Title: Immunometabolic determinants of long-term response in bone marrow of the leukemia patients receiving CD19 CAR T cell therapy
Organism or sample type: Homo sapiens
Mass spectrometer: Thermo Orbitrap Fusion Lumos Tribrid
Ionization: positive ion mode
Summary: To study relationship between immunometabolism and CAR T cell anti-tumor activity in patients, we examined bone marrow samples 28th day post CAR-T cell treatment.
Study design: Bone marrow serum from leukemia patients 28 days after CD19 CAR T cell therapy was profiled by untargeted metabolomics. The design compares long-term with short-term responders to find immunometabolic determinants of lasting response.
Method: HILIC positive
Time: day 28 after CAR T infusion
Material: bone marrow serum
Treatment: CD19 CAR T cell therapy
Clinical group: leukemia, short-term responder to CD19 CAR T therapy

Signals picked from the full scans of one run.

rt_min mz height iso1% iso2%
1.40 271.1441 1.0e6 26 -
1.40 386.2749 9.0e5 - -
1.40 241.0974 6.6e5 - -
1.40 460.2036 6.4e5 - -
1.40 211.1230 5.5e5 - -
1.40 253.0972 4.9e5 - -
1.40 267.1802 4.5e5 - -
1.40 416.2644 3.4e5 - -
1.40 135.1168 3.3e5 - -
1.40 171.1379 3.0e5 - -
1.40 551.4667 2.7e5 - -
1.40 197.1073 2.7e5 - -
1.40 234.1490 2.5e5 - -
1.40 287.1394 2.4e5 - -
1.40 594.5087 2.3e5 - -
1.40 84.0808 1.7e5 - -
1.40 294.2064 1.6e5 - -
1.41 266.1386 1.7e6 - -
1.41 377.1664 1.4e6 30 14
1.41 592.4936 7.0e5 - -
1.41 352.3210 6.8e5 - -
1.41 225.1024 6.3e5 - -
1.41 505.4248 6.2e5 - -
1.41 255.1128 5.8e5 - -
1.41 312.1150 5.7e5 - -
1.41 490.2798 5.4e5 37 -
1.41 97.0648 4.9e5 - -
1.41 264.1760 4.8e5 - -
1.41 619.4905 4.7e5 - -
1.41 153.1274 4.3e5 - -
1.41 133.1011 4.3e5 - -
1.41 193.1588 3.3e5 - -
1.41 287.1103 2.7e5 - -
1.41 109.0648 2.5e5 - -
1.41 319.2842 2.4e5 - -
1.41 301.0895 2.3e5 - -
1.41 115.0542 2.1e5 - -
1.42 317.2688 1.5e6 21 -
1.42 118.0651 1.4e6 - -
1.42 245.2266 1.4e6 20 -
1.42 557.4561 1.3e6 31 -
1.42 91.0542 1.2e6 - -
1.42 285.0945 1.2e6 - -
1.42 95.0855 1.2e6 - -
1.42 561.4873 9.4e5 39 -
1.42 109.1011 9.0e5 - -
1.42 295.2270 8.8e5 - -
1.42 301.1185 8.6e5 - -
1.42 315.2532 8.2e5 - -
1.42 573.4515 7.0e5 46 -
1.42 547.4358 5.9e5 - -
1.42 495.4043 5.8e5 - -
1.42 479.3373 5.8e5 - -
1.42 523.4353 5.7e5 - -
1.42 532.3694 5.3e5 - -
1.42 203.0620 5.0e5 - -
1.42 163.1481 4.6e5 - -
1.42 477.3940 4.3e5 - -
1.42 222.1126 4.1e5 - -
1.42 531.4409 4.0e5 - -
1.42 121.1012 3.9e5 - -
1.42 179.1431 3.8e5 - -
1.42 144.1020 3.2e5 - -
1.42 293.2113 3.1e5 - -
1.42 195.1379 3.0e5 - -
1.42 123.1168 3.0e5 - -
1.42 530.3725 3.0e5 - -
1.42 170.1175 2.9e5 - -
1.42 292.1181 2.7e5 - -
1.42 265.2163 2.7e5 - -
1.42 644.4102 2.7e5 - -
1.42 433.3313 2.6e5 - -
1.42 536.4306 2.4e5 - -
1.42 413.3421 2.4e5 - -
1.42 453.3573 2.3e5 - -
1.42 130.0863 2.3e5 - -
1.42 150.0994 2.2e5 - -
1.42 349.1357 2.1e5 - -
1.42 199.1805 1.9e5 - -
1.42 125.0961 1.9e5 - -
1.42 291.1955 1.7e5 - -
1.42 526.4306 1.6e5 - -
1.42 467.3731 1.7e6 38 -
1.42 294.1338 1.6e6 19 -
1.42 251.2007 1.5e6 20 -
1.42 614.5350 1.4e6 37 -
1.42 433.3679 1.4e6 28 -
1.42 403.3572 1.3e6 28 -
1.42 593.4773 1.2e6 39 -
1.42 449.3628 1.2e6 28 -
1.42 447.3471 1.2e6 32 -
1.42 415.3574 1.1e6 - -
1.42 597.5082 1.1e6 41 -
1.42 465.3575 1.1e6 33 -
1.42 610.5043 1.1e6 37 -
1.42 491.3725 7.5e5 - -
1.42 431.3520 7.4e5 - -
1.42 81.0698 7.3e5 - -
1.42 501.3941 6.4e5 35 -
1.42 389.3414 6.2e5 38 -
1.42 105.0698 6.1e5 - -
1.42 493.3887 6.0e5 - -
1.42 484.2539 5.9e5 - -
1.42 475.3783 5.6e5 - -
1.42 261.2215 5.1e5 - -
1.42 80.0494 5.0e5 - -
1.42 429.3366 4.7e5 - -
1.42 346.2223 4.5e5 - -
1.42 529.4251 4.4e5 - -
1.42 248.1282 4.3e5 - -
1.42 617.4755 4.2e5 - -
1.42 591.4613 4.2e5 57 -
1.42 401.3420 4.2e5 - -
1.42 549.4516 4.1e5 - -
1.42 291.2322 4.1e5 - -
1.42 189.1638 4.0e5 - -
1.42 478.1972 3.9e5 - -
1.42 175.1481 3.9e5 - -
1.42 484.4001 3.8e5 - -
1.42 417.3366 3.8e5 - -
1.42 107.0855 3.8e5 - -
1.42 445.3312 3.8e5 - -
1.42 247.0885 3.7e5 - -
1.42 119.0855 3.7e5 - -
1.42 161.1325 3.7e5 - -
1.42 277.1545 3.5e5 - -
1.42 147.1169 3.3e5 - -
1.42 499.3787 3.2e5 - -
1.42 451.3782 3.1e5 - -
1.42 165.1275 3.1e5 - -
1.42 465.0290 3.0e5 - -
1.42 191.0703 3.0e5 - -
1.42 563.4287 3.0e5 - -
1.42 485.4013 2.9e5 - -
1.42 463.3782 2.8e5 - -
1.42 391.2845 2.8e5 - -
1.42 191.1543 2.8e5 - -
1.42 482.3847 2.5e5 - -
1.42 207.1239 2.5e5 - -
1.42 149.1325 2.4e5 - -
1.42 293.2478 2.4e5 - -
1.42 93.0699 2.4e5 - -
1.42 307.2637 2.4e5 - -
1.42 167.1066 2.3e5 - -
1.42 330.2639 2.3e5 - -
1.42 79.0416 2.2e5 - -
1.42 111.0804 2.2e5 - -
1.42 545.4195 2.0e5 - -
1.42 419.3889 2.0e5 - -
1.42 115.0753 1.8e5 - -
1.44 430.3012 1.1e6 - -
1.44 445.1775 1.1e6 29 -
1.44 519.4042 9.3e5 45 -
1.44 207.1744 7.8e5 - -
1.44 421.3316 7.3e5 - -
1.44 311.2068 7.3e5 - -
1.44 419.3524 6.0e5 - -
1.44 380.1678 5.9e5 - -
1.44 112.0757 5.8e5 - -
1.44 537.4147 5.7e5 - -
1.44 223.1694 5.6e5 - -
1.44 209.1536 5.5e5 - -
1.44 463.3419 5.2e5 - -
1.44 439.3421 4.3e5 - -
1.44 249.1599 4.1e5 - -
1.44 517.3885 3.9e5 - -
1.44 535.3992 3.8e5 - -
1.44 489.3562 3.4e5 - -
1.44 391.1670 3.3e5 - -
1.44 151.1118 3.2e5 - -
1.44 421.3678 3.1e5 - -
1.44 173.1326 3.0e5 - -
1.44 377.3413 2.9e5 - -
1.44 106.0651 2.8e5 - -
1.44 567.4620 2.7e5 - -
1.44 137.0961 2.4e5 - -
1.44 555.4413 2.4e5 - -
1.44 419.3158 2.2e5 - -
1.44 171.0553 2.1e5 - -
1.44 305.2478 2.0e5 - -
1.44 313.1183 1.9e5 - -
1.44 353.3243 1.7e5 - -
1.44 149.0961 1.8e6 - -
1.44 114.0913 1.5e6 - -
1.44 328.2332 1.3e6 - -
1.44 503.4095 8.7e5 31 -
1.44 128.1069 5.3e5 - -
1.44 166.0974 4.7e5 - -
1.44 225.1851 4.7e5 - -
1.44 431.3159 3.9e5 - -
1.44 147.0804 3.9e5 - -
1.44 403.3213 3.6e5 - -
1.44 209.1384 3.3e5 - -
1.44 267.1422 2.9e5 - -
1.44 197.1899 2.8e5 - -
1.44 241.1797 2.6e5 - -
1.44 559.3926 2.5e5 - -
1.44 473.3626 2.5e5 - -
1.44 196.1260 2.1e5 - -
1.44 461.3623 1.8e5 - -
1.44 211.1692 1.7e5 - -
1.44 84.0637 1.6e5 - -
1.45 238.1439 1.2e6 - -
1.45 474.3272 8.6e5 - -
1.45 184.0605 4.0e5 - -
1.45 218.1540 3.1e5 - -
1.45 177.0911 2.9e5 - -
1.45 311.1855 2.9e5 - -
1.45 362.1573 2.8e5 - -
1.45 283.0788 2.3e5 - -
1.45 494.8445 2.1e5 - -
1.45 455.3731 1.5e5 - -
1.46 372.2592 1.6e6 - -
1.46 130.0651 1.4e6 - -
1.46 148.0968 4.1e5 - -
1.46 303.2320 3.9e5 - -
1.46 336.3109 1.9e5 - -
1.47 107.0491 1.0e6 - -
1.47 285.1234 7.0e5 - -
1.47 518.3533 6.7e5 - -
1.47 156.1383 4.5e5 - -
1.47 321.2427 3.0e5 - -
1.47 179.1179 2.8e5 - -
1.48 253.1646 7.2e5 - -
1.48 465.3223 4.5e5 - -
1.48 101.0724 3.2e5 - -
1.48 664.4570 2.7e5 - -
1.48 516.3560 2.6e5 - -
1.48 284.1159 2.6e5 - -
1.48 141.1022 2.0e5 - -
1.48 281.1394 1.7e5 - -
1.48 483.3674 1.7e5 - -
1.48 136.1121 1.7e5 - -
1.49 416.2855 9.2e5 - -
1.49 219.0765 7.4e5 - -
1.49 118.0862 5.1e5 - -
1.49 325.1104 2.8e5 - -
1.49 264.1374 2.8e5 - -
1.49 97.0396 2.4e5 - -
1.49 360.2380 1.8e5 - -
1.49 762.5914 1.6e5 - -
1.50 178.2903 5.2e5 - -
1.50 205.1335 3.7e5 - -
1.51 199.1441 6.5e5 - -
1.51 101.0726 4.9e5 - -
1.51 310.0617 3.1e5 - -
1.53 314.2174 3.9e5 - -
1.53 460.3117 3.2e5 - -
1.53 297.1909 3.0e5 - -
1.53 487.3377 2.2e5 - -
1.53 780.5516 2.0e5 - -
1.53 156.1020 1.6e5 - -
1.54 416.2282 3.6e5 - -
1.54 277.1912 1.5e5 - -
1.55 539.4304 6.6e5 28 -
1.55 192.1054 2.4e5 - -
1.55 136.1121 1.8e5 - -
1.55 335.2946 1.6e5 - -
1.55 680.4788 1.5e5 - -
1.56 114.0913 1.6e6 - -
1.56 379.2843 4.4e5 - -
1.56 79.0212 3.9e5 - -
1.56 388.2542 3.5e5 - -
1.56 732.5531 2.0e5 - -
1.56 181.1587 1.9e5 - -
1.56 294.2063 1.7e5 - -
1.56 230.1751 1.7e5 - -
1.56 281.9940 1.5e5 - -
1.57 138.0913 6.3e5 - -
1.57 561.4125 3.5e5 37 -
1.57 504.3381 2.5e5 - -
1.57 186.2217 1.9e5 - -
1.57 473.3623 1.8e5 - -
1.58 358.2436 3.5e5 - -
1.58 291.1303 2.8e5 - -
1.58 432.2803 2.1e5 - -
1.58 125.0903 1.7e5 - -
1.58 556.4572 1.7e5 - -
1.59 121.0648 4.8e5 - -
1.59 201.0441 2.7e5 - -
1.59 729.5899 2.3e5 - -
1.59 329.2324 2.2e5 - -
1.60 476.3068 2.5e5 - -
1.60 300.9888 1.7e5 - -
1.60 507.3660 1.5e5 - -
1.61 485.3583 3.8e5 - -
1.61 541.4459 2.8e5 - -
1.61 201.9757 2.2e5 - -
1.61 509.3819 1.7e5 - -
1.62 130.1590 1.1e6 - -
1.62 151.0965 7.5e5 - -
1.62 524.4385 1.6e5 - -
1.62 173.0784 1.6e5 - -
1.62 705.5815 1.6e5 - -
1.62 391.0580 1.5e5 - -
1.62 181.0720 1.3e6 - -
1.62 198.1852 2.9e5 - -
1.62 402.2699 2.2e5 - -
1.62 332.1494 2.0e5 - -
1.62 282.2509 2.0e5 - -
1.62 106.0651 1.8e5 - -
1.62 169.0971 1.7e5 - -
1.62 146.0794 1.7e5 - -
1.63 244.1909 1.2e6 14 -
1.63 84.0443 5.8e5 - -
1.63 231.0725 4.8e5 - -
1.63 82.0651 3.3e5 - -
1.63 256.1757 3.1e5 - -
1.63 188.0667 2.4e5 - -
1.63 327.0772 2.3e5 - -
1.63 368.1032 1.9e5 - -
1.63 98.0600 1.8e5 - -
1.63 153.1386 1.5e5 - -
1.64 243.6845 1.9e5 - -
1.64 115.0502 1.6e5 - -
1.65 239.1489 1.4e6 11 -
1.65 506.2746 1.9e5 - -
1.66 333.0904 2.2e5 - -
1.67 702.5622 4.5e5 - -
1.67 192.1747 2.2e5 - -
1.67 178.0897 1.6e5 - -
1.68 314.1500 1.5e5 - -
1.69 294.1603 2.4e5 - -
1.70 283.1751 6.0e5 - -
1.70 147.0765 2.0e5 - -
1.70 203.1836 1.7e5 - -
1.70 116.1070 1.5e5 - -
1.71 278.1904 6.4e5 - -
1.71 300.2018 5.4e5 - -
1.71 243.1828 4.9e5 - -
1.71 224.1758 1.7e5 - -
1.72 126.0913 1.5e6 9 -
1.72 207.1492 4.4e5 - -
1.72 143.1179 2.1e5 - -
1.73 207.1104 4.6e5 - -
1.73 550.6286 2.8e5 - -
1.73 300.2171 1.7e5 - -
1.74 481.3495 2.1e5 - -
1.74 676.5465 2.0e5 - -
1.74 243.6845 1.6e5 - -
1.74 396.9788 1.6e5 - -
1.74 135.1168 1.6e5 - -
1.75 367.2377 1.8e5 - -
1.75 138.0743 1.6e5 - -
1.76 583.2542 5.7e5 - -
1.76 206.1387 5.4e5 - -
1.76 582.2455 3.2e5 - -
1.77 344.2279 4.2e5 - -
1.77 570.3548 2.0e5 - -
1.78 124.0869 1.7e6 - -
1.78 100.0756 1.3e6 - -
1.78 347.1600 5.9e5 - -
1.78 280.1544 4.0e5 - -
1.78 581.2391 3.7e5 - -
1.78 212.1645 2.4e5 - -
1.78 327.2014 2.0e5 - -
1.80 291.1301 4.5e5 - -
1.80 349.1504 1.8e5 - -
1.80 84.0808 1.6e5 - -
1.81 261.0982 2.5e5 - -
1.81 276.1219 1.7e5 - -
1.82 232.9982 3.2e5 - -
1.82 72.7857 1.8e5 - -
1.83 158.9640 4.2e5 - -
1.83 104.9923 4.2e5 - -
1.83 268.9984 2.9e5 - -
1.83 376.2329 2.2e5 - -
1.83 240.9671 1.7e5 - -
1.83 115.1230 1.5e5 - -
1.83 396.1986 1.5e5 - -
1.84 388.2540 4.3e5 - -
1.84 264.1728 3.3e5 - -
1.84 275.1136 2.2e5 - -
1.84 75.0552 1.5e5 - -
1.88 230.0040 2.4e5 - -
1.89 193.1628 4.8e5 - -
1.89 174.1489 4.7e5 - -
1.89 357.2788 4.5e5 29 -
1.89 115.0502 4.0e5 - -
1.89 116.0706 2.6e5 - -
1.89 135.0440 2.5e5 - -
1.89 194.0812 2.0e5 - -
1.89 169.9660 1.8e5 - -
1.89 148.0757 1.7e5 - -
1.89 569.3426 1.6e5 - -
1.90 178.2892 6.6e5 - -
1.90 363.1803 1.8e5 - -
1.90 94.0651 1.7e5 - -
1.90 485.2572 1.5e5 - -
1.91 137.0709 8.3e5 - -
1.91 432.2802 3.4e5 - -
1.92 208.1332 2.3e5 - -
1.92 290.2692 2.2e5 - -
1.92 264.1381 1.9e5 - -
1.92 221.1368 1.7e5 - -
1.93 253.0205 9.7e5 - -
1.93 347.1601 6.5e5 24 -
1.94 254.0179 2.9e5 - -
1.94 214.1802 1.7e5 - -
1.94 227.0093 1.6e5 - -
